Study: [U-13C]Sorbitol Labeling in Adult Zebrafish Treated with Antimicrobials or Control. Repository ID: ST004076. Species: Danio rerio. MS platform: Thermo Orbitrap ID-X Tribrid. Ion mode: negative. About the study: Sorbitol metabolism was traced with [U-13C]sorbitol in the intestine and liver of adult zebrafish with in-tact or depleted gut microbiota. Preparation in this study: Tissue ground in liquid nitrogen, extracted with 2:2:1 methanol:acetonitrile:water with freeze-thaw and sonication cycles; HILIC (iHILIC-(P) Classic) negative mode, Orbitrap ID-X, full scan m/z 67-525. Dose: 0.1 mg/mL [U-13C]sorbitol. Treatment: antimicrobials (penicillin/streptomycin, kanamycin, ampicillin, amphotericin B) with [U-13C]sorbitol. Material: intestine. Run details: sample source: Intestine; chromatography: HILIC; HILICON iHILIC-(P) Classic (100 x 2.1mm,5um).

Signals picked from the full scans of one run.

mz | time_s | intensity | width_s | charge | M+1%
196.059 | 369 | 4.2e3 | 10 | - | -
78.919 | 371 | 6.6e4 | 4 | - | -
121.031 | 371 | 5.8e4 | 5 | - | -
141.020 | 371 | 9.4e3 | 15 | - | -
124.991 | 372 | 4.6e3 | 8 | - | -
80.917 | 374 | 8.0e4 | 16 | - | -
78.919 | 374 | 7.3e4 | 4 | - | -
120.038 | 374 | 1.2e4 | 3 | - | -
142.917 | 374 | 4.0e3 | 14 | - | -
89.025 | 375 | 1.4e5 | 8 | 1 | 1
117.075 | 375 | 1.2e5 | 10 | 1 | 3
80.917 | 375 | 7.7e4 | 5 | - | -
78.919 | 375 | 7.6e4 | 7 | - | -
128.035 | 375 | 2.2e4 | 10 | - | -
198.074 | 375 | 8.9e3 | 12 | - | -
198.076 | 377 | 5.6e3 | 6 | - | -
105.018 | 377 | 4.9e3 | 6 | - | -
121.031 | 378 | 4.6e4 | 5 | - | -
167.851 | 378 | 6.4e3 | 31 | - | -
80.917 | 380 | 6.2e4 | 2 | - | -
116.068 | 380 | 4.8e3 | 7 | - | -
89.024 | 381 | 1.5e5 | 5 | - | -
78.919 | 381 | 5.8e4 | 2 | - | -
169.849 | 381 | 9.9e3 | 31 | - | -
121.031 | 382 | 4.3e4 | 4 | - | -
80.917 | 383 | 5.5e4 | 2 | - | -
322.115 | 383 | 4.0e4 | 11 | 1 | 11
307.112 | 384 | 3.4e4 | 19 | - | -
120.038 | 384 | 2.3e4 | 6 | - | -
147.030 | 384 | 5.5e3 | 7 | - | -
248.974 | 384 | 4.4e3 | 4 | - | -
284.062 | 384 | 9.7e3 | 14 | 1 | 11
87.009 | 384 | 4.1e3 | 4 | - | -
80.917 | 385 | 4.6e4 | 5 | - | -
144.066 | 386 | 5.8e3 | 9 | - | -
308.115 | 386 | 4.5e3 | 18 | - | -
259.068 | 386 | 7.1e3 | 11 | - | -
283.078 | 387 | 2.6e4 | 11 | - | -
256.059 | 387 | 4.7e3 | 13 | - | -
89.025 | 388 | 1.5e5 | 3 | - | -
